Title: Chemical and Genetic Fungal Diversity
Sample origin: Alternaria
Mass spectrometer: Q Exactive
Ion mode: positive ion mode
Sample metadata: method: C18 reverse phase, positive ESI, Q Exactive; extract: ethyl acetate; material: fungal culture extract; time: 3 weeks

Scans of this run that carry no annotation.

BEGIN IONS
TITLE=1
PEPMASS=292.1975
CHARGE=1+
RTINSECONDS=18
118.0860 100
175.1186 54
202.0594 30
257.0803 13
275.0909 5
100.0755 3
116.0705 3
60.0558 3
229.0854 3
END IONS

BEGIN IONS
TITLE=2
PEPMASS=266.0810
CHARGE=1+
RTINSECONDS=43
220.0489 100
205.0805 75
202.0384 70
237.1068 19
176.0591 11
225.0544 10
122.0544 9
168.0778 8
243.0647 6
139.0390 6
END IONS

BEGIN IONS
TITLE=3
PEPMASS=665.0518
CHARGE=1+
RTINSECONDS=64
343.0219 100
345.0185 85
496.2707 29
552.3334 25
440.2069 22
495.2663 17
608.3896 17
439.1994 16
344.0240 10
384.1454 7
END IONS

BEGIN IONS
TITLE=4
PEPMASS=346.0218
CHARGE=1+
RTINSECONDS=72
346.0218 100
102.0913 28
123.1168 6
END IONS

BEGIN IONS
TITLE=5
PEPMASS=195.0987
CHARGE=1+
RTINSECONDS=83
165.0880 100
178.0495 10
136.0391 9
178.0858 8
110.0599 4
69.0447 4
113.9636 3
166.0925 3
END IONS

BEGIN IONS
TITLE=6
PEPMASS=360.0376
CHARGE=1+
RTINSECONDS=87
360.0373 100
116.1068 5
257.0891 5
216.1228 3
123.1166 2
END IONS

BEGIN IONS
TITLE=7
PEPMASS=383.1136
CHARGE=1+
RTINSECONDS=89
301.0310 100
289.0314 82
319.0405 28
302.0341 20
290.0349 18
303.0290 17
259.0202 14
291.0287 13
190.0859 11
337.0496 11
END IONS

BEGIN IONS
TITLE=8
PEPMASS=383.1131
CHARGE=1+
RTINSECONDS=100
301.0312 100
289.0315 76
319.0417 29
302.0344 28
290.0344 21
303.0291 16
259.0217 13
291.0285 12
337.0513 11
190.0860 9
END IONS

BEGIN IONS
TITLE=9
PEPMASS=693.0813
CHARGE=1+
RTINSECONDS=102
357.0371 100
359.0341 89
358.0395 21
360.0371 8
END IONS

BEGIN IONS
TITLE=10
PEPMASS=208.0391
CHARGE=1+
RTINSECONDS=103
84.9595 100
143.9966 66
102.9701 28
185.9874 25
125.9859 19
149.0231 16
167.9766 16
120.9807 14
172.0386 9
167.1063 9
END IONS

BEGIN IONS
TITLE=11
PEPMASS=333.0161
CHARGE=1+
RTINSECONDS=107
268.9738 100
286.9843 84
291.9897 75
250.9630 18
222.9684 13
310.0002 12
293.0576 11
270.0414 8
288.0521 8
269.9771 8
END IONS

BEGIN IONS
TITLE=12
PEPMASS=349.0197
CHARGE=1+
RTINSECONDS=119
219.0625 100
303.0142 28
321.0255 7
142.9623 6
220.0659 4
124.9523 4
95.0851 3
90.9769 3
121.0280 3
END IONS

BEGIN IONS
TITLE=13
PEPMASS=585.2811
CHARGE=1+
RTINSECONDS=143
249.1067 100
311.1433 45
281.1327 19
237.1067 18
297.1275 13
267.1170 7
205.0806 6
250.1096 4
END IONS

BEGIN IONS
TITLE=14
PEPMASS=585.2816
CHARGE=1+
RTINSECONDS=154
249.1066 100
311.1432 64
281.1329 28
237.1068 25
297.1275 20
205.0808 10
102.0914 9
267.1176 6
250.1102 6
312.1474 5
END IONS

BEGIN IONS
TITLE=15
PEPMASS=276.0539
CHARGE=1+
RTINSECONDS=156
253.0379 100
271.0484 64
163.0723 37
151.0724 18
181.0831 15
225.1091 11
195.0986 11
276.0542 10
235.0267 8
209.0480 7
END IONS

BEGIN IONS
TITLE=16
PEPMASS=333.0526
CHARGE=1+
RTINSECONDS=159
269.0103 100
292.0262 37
287.0208 30
270.0137 8
250.9987 5
285.0754 4
293.0286 4
168.9943 3
310.0108 3
END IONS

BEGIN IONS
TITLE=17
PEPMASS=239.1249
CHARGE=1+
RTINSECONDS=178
163.0724 100
198.1122 73
177.0881 12
239.1233 12
163.0337 9
153.0907 7
209.1142 5
197.0807 5
181.0855 4
199.1153 4
END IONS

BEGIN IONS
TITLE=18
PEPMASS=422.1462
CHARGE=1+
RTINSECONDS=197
269.0805 100
382.0890 98
315.0860 46
285.0753 36
151.0387 23
297.0752 15
271.0962 14
137.0596 14
179.0336 13
333.0958 13
END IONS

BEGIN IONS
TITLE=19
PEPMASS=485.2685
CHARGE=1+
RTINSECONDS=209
195.0986 100
165.0881 51
227.1247 28
285.0752 11
151.0725 8
303.0856 7
196.1023 5
163.0724 5
239.1246 4
273.0757 4
END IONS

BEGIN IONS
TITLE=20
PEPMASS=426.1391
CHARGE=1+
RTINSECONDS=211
273.0754 100
373.0909 56
391.1014 18
274.0789 11
374.0944 8
151.0724 6
271.0596 4
301.0696 3
END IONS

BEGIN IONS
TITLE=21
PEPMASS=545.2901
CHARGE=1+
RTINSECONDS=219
225.1091 100
163.0723 83
195.0986 35
207.0986 34
239.1247 34
257.1353 26
177.0880 24
165.0880 13
181.0829 11
283.1510 10
END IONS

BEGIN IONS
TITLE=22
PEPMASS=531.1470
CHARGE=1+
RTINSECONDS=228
531.1464 100
369.0936 42
173.0207 27
287.0909 15
291.0621 9
381.1144 9
309.0721 8
205.0491 6
285.0753 5
370.0972 5
END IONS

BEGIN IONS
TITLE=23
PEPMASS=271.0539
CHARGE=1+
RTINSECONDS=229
271.0545 100
227.0278 81
226.0343 20
163.0723 10
178.0920 9
164.0770 6
177.0880 6
165.0882 6
190.0619 5
228.0309 5
END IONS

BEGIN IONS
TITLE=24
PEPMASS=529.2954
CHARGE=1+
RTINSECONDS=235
195.0986 100
239.1247 93
163.0723 80
207.0985 74
165.0881 68
177.0880 62
283.1508 33
285.0753 32
271.1507 21
151.0724 21
END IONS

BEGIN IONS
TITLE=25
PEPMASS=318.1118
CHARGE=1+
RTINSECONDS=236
272.0800 100
290.0904 26
273.0758 21
295.0957 20
254.0691 12
274.0788 8
277.0850 5
236.0573 4
318.1119 3
END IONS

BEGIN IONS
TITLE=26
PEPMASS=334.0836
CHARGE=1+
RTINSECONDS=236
293.0575 100
288.0522 67
270.0417 63
334.0840 23
311.0680 22
294.0603 10
158.9736 8
252.0303 7
289.0549 5
271.0445 5
END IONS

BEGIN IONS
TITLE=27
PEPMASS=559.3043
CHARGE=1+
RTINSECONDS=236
195.0985 100
165.0880 65
207.0985 62
223.1297 58
177.0880 50
433.2154 42
163.0723 41
239.1246 37
225.1090 34
283.1507 29
END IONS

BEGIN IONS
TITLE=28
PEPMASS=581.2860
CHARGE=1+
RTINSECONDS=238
337.1587 100
249.1066 84
519.2501 77
551.2765 71
293.1327 36
261.1066 26
325.1586 25
217.0804 19
487.2238 14
205.0804 12
END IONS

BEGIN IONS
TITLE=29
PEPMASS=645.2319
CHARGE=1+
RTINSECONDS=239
448.1281 100
392.0656 92
449.1310 14
336.0033 14
393.0683 10
323.0517 10
345.0203 5
374.0549 4
END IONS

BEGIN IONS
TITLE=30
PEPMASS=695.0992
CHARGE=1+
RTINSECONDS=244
375.0152 100
258.0879 48
257.0804 25
331.0253 24
398.0310 18
357.0042 16
376.0183 15
285.0203 13
259.0923 13
374.0066 10
END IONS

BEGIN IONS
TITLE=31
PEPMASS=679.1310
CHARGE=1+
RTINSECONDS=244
333.0637 100
377.0534 61
315.0532 51
359.0428 48
351.0742 41
303.0855 23
297.0421 19
356.0798 14
400.0693 12
395.0637 11
END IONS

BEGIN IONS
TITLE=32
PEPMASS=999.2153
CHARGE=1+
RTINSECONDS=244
333.0637 100
377.0533 69
635.1415 53
359.0428 50
351.0742 46
315.0531 45
679.1309 26
617.1310 23
599.1212 20
661.1209 16
END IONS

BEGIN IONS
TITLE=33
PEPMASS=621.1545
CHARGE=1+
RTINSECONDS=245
585.1379 100
603.1483 57
541.1488 33
555.1270 29
567.1268 26
586.1411 19
423.1069 18
573.1373 17
272.0672 14
435.1063 14
END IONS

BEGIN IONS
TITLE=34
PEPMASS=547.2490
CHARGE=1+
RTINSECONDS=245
295.1645 100
267.1698 88
168.1015 24
151.0724 23
269.0804 20
453.1508 16
323.1593 15
84.0806 13
183.0986 9
285.0754 9
END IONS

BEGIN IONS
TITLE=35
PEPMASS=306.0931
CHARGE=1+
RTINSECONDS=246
287.0806 100
306.0938 40
231.0912 28
259.0858 19
288.0833 18
303.0855 16
229.0856 10
285.0751 8
230.0887 8
304.0887 6
END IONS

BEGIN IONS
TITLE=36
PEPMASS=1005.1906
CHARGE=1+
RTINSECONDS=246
605.0909 100
623.1006 58
257.0802 57
579.1113 19
649.0801 18
606.0934 17
561.1013 11
624.1033 11
595.1063 10
604.0958 10
END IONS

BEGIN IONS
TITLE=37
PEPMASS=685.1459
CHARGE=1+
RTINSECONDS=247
365.0598 100
303.0595 43
212.0052 25
347.0493 23
321.0702 15
62.9818 10
366.0633 8
304.0627 3
END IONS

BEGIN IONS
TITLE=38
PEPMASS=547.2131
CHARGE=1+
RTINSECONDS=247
151.0724 100
295.1646 34
267.1698 29
315.0856 16
269.0804 14
227.1246 13
285.0752 13
183.0986 10
165.0880 9
168.1015 8
END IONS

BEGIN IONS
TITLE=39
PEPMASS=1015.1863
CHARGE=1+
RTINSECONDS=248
375.0150 100
258.0880 61
257.0802 21
331.0250 21
398.0312 21
614.0858 18
658.0741 16
615.0905 16
376.0179 13
597.0807 13
END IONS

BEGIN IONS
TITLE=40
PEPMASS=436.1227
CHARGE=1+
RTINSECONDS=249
273.0753 100
317.0648 12
274.0787 10
303.0856 5
END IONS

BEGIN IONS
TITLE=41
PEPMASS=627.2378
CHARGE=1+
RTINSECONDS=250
301.0699 100
283.0593 18
273.0753 17
400.1381 12
428.1331 10
302.0734 8
574.1917 4
303.0852 4
347.0417 4
285.0749 4
END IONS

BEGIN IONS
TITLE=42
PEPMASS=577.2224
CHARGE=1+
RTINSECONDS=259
151.0724 100
195.0986 49
165.0881 44
315.0859 29
269.0804 25
495.1611 20
285.0757 15
163.0723 13
465.1503 13
483.1605 12
END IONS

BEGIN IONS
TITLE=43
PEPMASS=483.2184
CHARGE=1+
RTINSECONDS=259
375.1403 100
165.0880 91
195.0986 87
163.0724 80
151.0725 76
433.1820 56
357.1296 46
181.0492 37
195.0653 24
327.1193 23
END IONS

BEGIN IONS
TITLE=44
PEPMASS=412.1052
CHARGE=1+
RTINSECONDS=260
371.0727 100
285.0751 58
273.0753 27
372.0759 12
381.1846 7
286.0787 6
257.0805 4
77.0055 4
105.0003 4
END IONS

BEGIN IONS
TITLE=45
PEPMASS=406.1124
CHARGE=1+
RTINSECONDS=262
273.0753 100
317.0648 12
274.0786 10
303.0857 9
285.0749 7
259.0960 5
END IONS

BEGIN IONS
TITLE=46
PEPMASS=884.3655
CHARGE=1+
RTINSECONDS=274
437.2146 100
470.1407 38
438.2177 15
325.0673 7
471.1442 5
401.1937 5
295.0568 4
END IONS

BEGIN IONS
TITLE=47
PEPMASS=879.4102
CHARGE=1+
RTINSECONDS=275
273.0752 100
415.2329 71
303.0857 44
312.1698 23
437.2148 15
412.1381 15
302.1491 12
199.1438 12
416.2364 11
274.0787 9
END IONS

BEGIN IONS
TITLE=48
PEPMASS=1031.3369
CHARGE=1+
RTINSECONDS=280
547.1335 100
420.0701 45
232.9863 15
360.0491 14
460.1012 11
293.0072 10
548.1368 9
333.0383 9
208.0024 7
273.0175 7
END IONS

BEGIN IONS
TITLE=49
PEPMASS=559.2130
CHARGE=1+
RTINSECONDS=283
151.0723 100
315.0858 53
165.0879 49
495.1606 41
195.0985 27
301.1060 24
269.0803 19
285.0750 16
465.1491 13
271.0957 10
END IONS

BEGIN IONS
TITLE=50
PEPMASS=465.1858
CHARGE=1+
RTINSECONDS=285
303.0857 100
285.0752 45
273.0754 38
257.0803 15
259.0961 12
304.0893 11
151.0724 10
229.0855 8
269.0807 7
315.0858 6
END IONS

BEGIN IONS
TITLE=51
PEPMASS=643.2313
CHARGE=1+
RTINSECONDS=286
537.2061 100
505.1797 78
165.0880 60
195.0986 50
203.0312 50
249.1067 50
163.0723 38
355.0775 36
581.1921 29
173.0544 19
END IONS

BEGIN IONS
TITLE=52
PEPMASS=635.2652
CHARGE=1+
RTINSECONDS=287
165.0880 100
153.0543 70
463.1714 67
195.0986 57
285.0751 51
151.0724 46
315.0854 40
297.0753 39
477.1481 31
539.1874 29
END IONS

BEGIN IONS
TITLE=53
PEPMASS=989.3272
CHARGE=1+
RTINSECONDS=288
505.1230 100
547.1337 66
378.0597 34
420.0702 31
318.0388 16
360.0492 14
208.0025 11
232.9863 10
506.1259 9
250.0129 8
END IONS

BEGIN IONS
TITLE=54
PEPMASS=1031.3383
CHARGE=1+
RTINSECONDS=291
547.1337 100
420.0703 45
232.9864 15
360.0493 14
293.0074 11
548.1371 10
460.1016 10
208.0025 9
333.0385 8
273.0175 6
END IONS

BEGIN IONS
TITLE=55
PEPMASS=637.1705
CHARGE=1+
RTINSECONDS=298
301.0699 100
329.0647 59
601.1324 38
602.1365 35
283.0597 35
285.0751 32
302.0734 26
510.1798 22
311.0545 19
303.0853 18
END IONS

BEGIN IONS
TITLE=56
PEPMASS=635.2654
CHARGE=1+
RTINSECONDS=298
509.1765 100
301.0700 78
539.1875 69
601.1324 58
163.0723 43
447.1397 38
283.0594 36
165.0879 33
283.0955 31
195.0985 26
END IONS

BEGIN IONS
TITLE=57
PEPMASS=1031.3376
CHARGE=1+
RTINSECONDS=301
547.1337 100
420.0701 37
360.0493 13
232.9864 12
460.1016 10
548.1370 9
293.0073 9
208.0025 7
333.0383 7
273.0175 6
END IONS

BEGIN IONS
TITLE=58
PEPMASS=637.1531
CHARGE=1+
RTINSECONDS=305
273.0753 100
329.0642 92
303.0856 74
285.0751 55
311.0536 28
328.0812 17
301.0698 15
257.0801 14
316.0837 14
229.0856 13
END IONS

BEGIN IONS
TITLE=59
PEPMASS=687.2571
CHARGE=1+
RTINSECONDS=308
549.2059 100
581.2314 66
163.0723 66
293.1326 51
203.0311 37
177.0879 35
517.1797 34
625.2197 33
261.1066 30
355.0776 27
END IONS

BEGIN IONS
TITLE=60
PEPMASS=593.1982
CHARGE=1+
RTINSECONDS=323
343.0779 100
273.1091 64
291.1199 19
593.1970 10
325.0676 8
344.0811 7
273.0769 5
274.1130 5
END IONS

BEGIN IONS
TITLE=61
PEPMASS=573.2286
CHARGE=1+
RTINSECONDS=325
165.0880 100
465.1505 78
195.0985 59
271.0595 59
255.0646 51
527.1329 46
163.0723 36
315.0860 20
555.1268 10
285.0752 10
END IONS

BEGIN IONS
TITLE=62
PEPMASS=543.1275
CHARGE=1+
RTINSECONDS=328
543.1310 100
273.0754 94
513.1169 73
257.0804 51
297.0749 43
525.1187 35
323.0542 26
109.0283 22
481.0857 16
511.1018 15
END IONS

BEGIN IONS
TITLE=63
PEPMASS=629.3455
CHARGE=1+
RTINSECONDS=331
207.0985 100
177.0880 90
283.1508 62
301.1612 17
273.0754 6
269.1350 5
253.1404 5
208.1018 5
284.1534 4
315.1767 3
END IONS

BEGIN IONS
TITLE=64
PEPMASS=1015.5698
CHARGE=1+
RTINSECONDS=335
314.2681 100
374.2890 55
268.2629 29
250.2524 27
296.2576 25
315.2713 10
74.0235 8
375.2923 6
95.0853 3
END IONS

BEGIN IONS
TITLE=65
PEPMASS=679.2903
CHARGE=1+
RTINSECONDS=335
177.0880 100
315.0861 96
271.0961 54
207.0985 54
163.0723 53
507.1589 50
583.2133 41
525.1713 35
269.0803 34
477.1472 31
END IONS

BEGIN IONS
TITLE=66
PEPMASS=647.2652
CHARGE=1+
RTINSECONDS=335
315.0861 100
177.0879 88
271.0960 74
163.0723 57
507.1592 55
269.0803 37
301.1060 32
477.1462 31
207.0985 30
583.2131 26
END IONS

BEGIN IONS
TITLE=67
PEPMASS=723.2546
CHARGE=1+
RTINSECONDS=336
723.2548 100
347.0493 78
62.9818 62
337.1586 37
361.1562 35
303.0588 20
391.1667 14
350.1401 13
177.0880 11
315.1146 10
END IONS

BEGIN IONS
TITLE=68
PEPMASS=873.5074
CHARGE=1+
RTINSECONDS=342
316.2837 100
298.2733 13
280.2629 12
317.2870 10
END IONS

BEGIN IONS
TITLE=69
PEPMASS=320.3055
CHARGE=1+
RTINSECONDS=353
60.0445 100
283.2819 23
301.2922 22
61.0478 14
320.3055 13
302.2952 5
284.2853 4
271.2820 4
56.0497 4
265.2716 3
END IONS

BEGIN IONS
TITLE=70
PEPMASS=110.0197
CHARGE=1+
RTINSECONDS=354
87.0039 100
110.0199 27
96.0091 13
67.0543 11
77.9986 7
88.0041 5
99.0135 4
82.0650 4
81.0698 3
END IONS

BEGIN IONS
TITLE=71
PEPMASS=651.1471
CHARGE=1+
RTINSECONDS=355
303.0861 100
285.0751 100
379.0803 79
273.0754 26
151.0387 17
361.0700 15
279.0647 13
315.0639 12
333.0749 11
304.0904 11
END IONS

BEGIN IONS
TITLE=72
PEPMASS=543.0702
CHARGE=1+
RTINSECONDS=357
543.0715 100
373.0935 48
344.0909 24
372.0858 7
374.0974 6
345.0950 3
495.0491 2
443.1227 2
525.0636 1
END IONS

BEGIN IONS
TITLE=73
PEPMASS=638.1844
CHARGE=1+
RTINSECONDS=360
301.0700 100
303.0857 55
285.0751 17
273.0755 13
283.0593 13
302.0734 8
229.0854 7
257.0803 6
259.0963 6
304.0892 5
END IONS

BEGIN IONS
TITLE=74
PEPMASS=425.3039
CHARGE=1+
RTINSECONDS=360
173.0957 100
425.3099 88
71.0854 45
107.0853 44
69.0699 42
171.0800 41
187.1114 37
407.2960 34
95.0854 33
283.1689 30
END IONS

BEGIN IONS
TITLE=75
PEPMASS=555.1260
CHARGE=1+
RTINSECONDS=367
303.0856 100
229.0855 28
257.0802 23
314.2682 17
285.0750 15
256.0725 10
304.0890 9
374.2891 6
181.0493 5
297.0389 5
END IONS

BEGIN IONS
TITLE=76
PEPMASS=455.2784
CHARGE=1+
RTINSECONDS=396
455.2735 100
81.0698 63
135.1166 62
95.0854 51
437.2638 50
69.0699 47
107.0854 38
83.0854 38
161.1323 30
137.0594 29
END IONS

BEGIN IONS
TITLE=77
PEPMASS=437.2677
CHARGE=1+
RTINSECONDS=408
71.0491 100
203.1063 81
81.0698 59
107.0853 52
419.2554 50
119.0853 47
95.0853 46
137.0595 43
83.0854 42
69.0698 42
END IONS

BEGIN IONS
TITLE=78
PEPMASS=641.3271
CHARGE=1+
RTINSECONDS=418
641.3267 100
343.0778 99
339.2494 31
325.0674 19
321.2391 10
344.0810 8
301.0699 4
295.0571 3
622.3054 3
END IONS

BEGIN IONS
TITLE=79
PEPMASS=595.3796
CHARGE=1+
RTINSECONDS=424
595.3806 100
273.0752 51
257.0803 29
303.0855 16
309.2052 6
301.0695 6
135.0802 5
283.0598 5
285.0750 4
293.2107 3
END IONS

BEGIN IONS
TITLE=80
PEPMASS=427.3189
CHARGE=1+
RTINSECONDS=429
69.0698 100
427.3235 98
71.0491 80
409.3108 61
267.1738 51
95.0853 46
81.0698 44
83.0854 40
133.1009 37
391.2988 33
END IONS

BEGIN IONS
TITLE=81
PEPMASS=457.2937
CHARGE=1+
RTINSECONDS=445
69.0698 100
147.1165 55
107.0854 47
83.0854 44
119.0853 41
95.0854 39
81.0698 37
313.2155 36
123.1165 35
161.1322 35
END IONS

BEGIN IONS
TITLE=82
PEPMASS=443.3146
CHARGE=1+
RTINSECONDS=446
69.0698 100
443.3190 72
83.0854 39
342.3264 39
425.3041 31
175.1114 29
81.0697 26
95.0853 25
341.3237 22
57.0701 21
END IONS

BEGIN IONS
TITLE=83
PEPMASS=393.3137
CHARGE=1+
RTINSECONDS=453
69.0698 100
267.1735 81
375.3036 54
83.0854 33
227.1425 27
57.0701 22
201.1271 22
95.0853 20
249.1632 20
149.0230 20
END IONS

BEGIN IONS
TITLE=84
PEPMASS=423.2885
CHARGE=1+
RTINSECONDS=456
423.2846 100
71.0491 98
69.0698 78
225.1270 65
81.0698 58
173.0958 45
95.0854 44
83.0854 44
227.1426 43
107.0854 35
END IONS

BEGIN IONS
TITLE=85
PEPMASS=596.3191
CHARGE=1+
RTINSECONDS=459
273.0750 100
257.0802 58
596.3201 17
301.0695 10
283.0592 9
274.0784 8
95.0853 5
258.0836 4
81.0697 4
324.2522 4
END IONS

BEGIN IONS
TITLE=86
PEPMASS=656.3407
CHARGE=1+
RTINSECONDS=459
273.0752 100
257.0803 60
596.3204 39
283.0593 9
274.0785 8
597.3237 8
301.0698 8
324.2524 6
278.2471 5
258.0833 5
END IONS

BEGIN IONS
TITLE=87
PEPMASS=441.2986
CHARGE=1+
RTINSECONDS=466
69.0699 100
85.0647 69
441.2949 51
83.0854 46
95.0854 42
423.2850 40
81.0698 40
123.1166 37
107.0854 37
173.0960 29
END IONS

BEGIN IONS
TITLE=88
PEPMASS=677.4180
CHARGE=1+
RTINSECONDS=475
647.4085 100
615.3822 32
648.4116 22
677.4180 14
343.0781 13
293.1328 8
583.3565 7
616.3855 7
249.1066 6
184.0731 5
END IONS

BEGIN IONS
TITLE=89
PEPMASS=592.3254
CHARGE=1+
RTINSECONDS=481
532.3049 100
592.3250 26
165.0880 18
533.3083 17
195.0987 10
488.3149 7
490.2942 6
561.3746 6
500.2790 5
529.3488 3
END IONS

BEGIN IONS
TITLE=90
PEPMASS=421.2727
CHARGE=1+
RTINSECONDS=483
69.0698 100
421.2673 72
173.0958 57
83.0854 34
279.1376 32
95.0854 28
393.2783 25
211.1114 22
57.0701 19
366.3358 18
END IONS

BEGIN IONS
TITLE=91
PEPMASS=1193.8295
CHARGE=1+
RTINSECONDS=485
210.1481 100
228.1587 42
682.4600 28
100.1118 27
200.1640 16
328.2106 14
555.3616 9
455.3100 5
211.1515 5
683.4634 4
END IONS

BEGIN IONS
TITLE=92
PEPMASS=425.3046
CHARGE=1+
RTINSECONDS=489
69.0698 100
425.2992 73
189.0906 48
407.2933 35
83.0853 33
107.0853 25
95.0853 20
57.0701 19
186.1035 18
283.1687 18
END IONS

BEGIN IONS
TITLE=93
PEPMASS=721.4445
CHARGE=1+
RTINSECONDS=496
659.4083 100
691.4337 60
337.1586 46
660.4114 24
692.4365 13
261.1066 5
338.1614 4
END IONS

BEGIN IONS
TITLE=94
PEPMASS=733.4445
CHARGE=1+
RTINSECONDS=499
733.4445 100
184.0730 42
337.1587 10
381.1845 6
177.0879 5
401.2132 5
207.0984 4
325.1612 4
86.0963 4
303.0856 2
END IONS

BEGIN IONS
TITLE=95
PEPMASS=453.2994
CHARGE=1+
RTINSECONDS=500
453.2943 100
69.0699 74
413.3033 63
175.1478 53
393.2744 52
83.0853 50
421.2706 48
95.0854 46
407.2932 39
81.0697 34
END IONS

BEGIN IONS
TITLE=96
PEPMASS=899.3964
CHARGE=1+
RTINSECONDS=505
609.2599 100
680.3091 90
465.1308 85
412.1559 33
637.2913 27
681.3121 23
610.2631 23
438.1432 20
899.3882 15
440.1885 12
END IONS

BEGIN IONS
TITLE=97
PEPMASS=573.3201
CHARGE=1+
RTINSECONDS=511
573.3153 100
219.0648 53
555.3087 25
69.0699 20
367.2623 20
205.0492 14
273.0753 14
193.1197 12
95.0853 10
189.0545 10
END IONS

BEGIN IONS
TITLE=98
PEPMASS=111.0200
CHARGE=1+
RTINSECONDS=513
88.0041 100
97.0094 65
111.0201 43
89.0018 23
98.0071 17
87.0039 12
100.0114 7
93.0698 5
78.9989 5
55.0545 5
END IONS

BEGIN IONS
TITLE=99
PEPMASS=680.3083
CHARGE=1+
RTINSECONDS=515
609.2601 100
465.1310 94
680.3052 42
412.1561 34
637.2917 25
610.2629 25
438.1435 23
309.2782 21
421.1403 12
364.0711 12
END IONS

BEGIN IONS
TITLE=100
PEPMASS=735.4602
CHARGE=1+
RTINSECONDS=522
735.4602 100
184.0730 23
337.1586 10
381.1845 6
401.2130 5
177.0880 4
325.1611 4
207.0985 4
343.0776 3
383.1994 2
END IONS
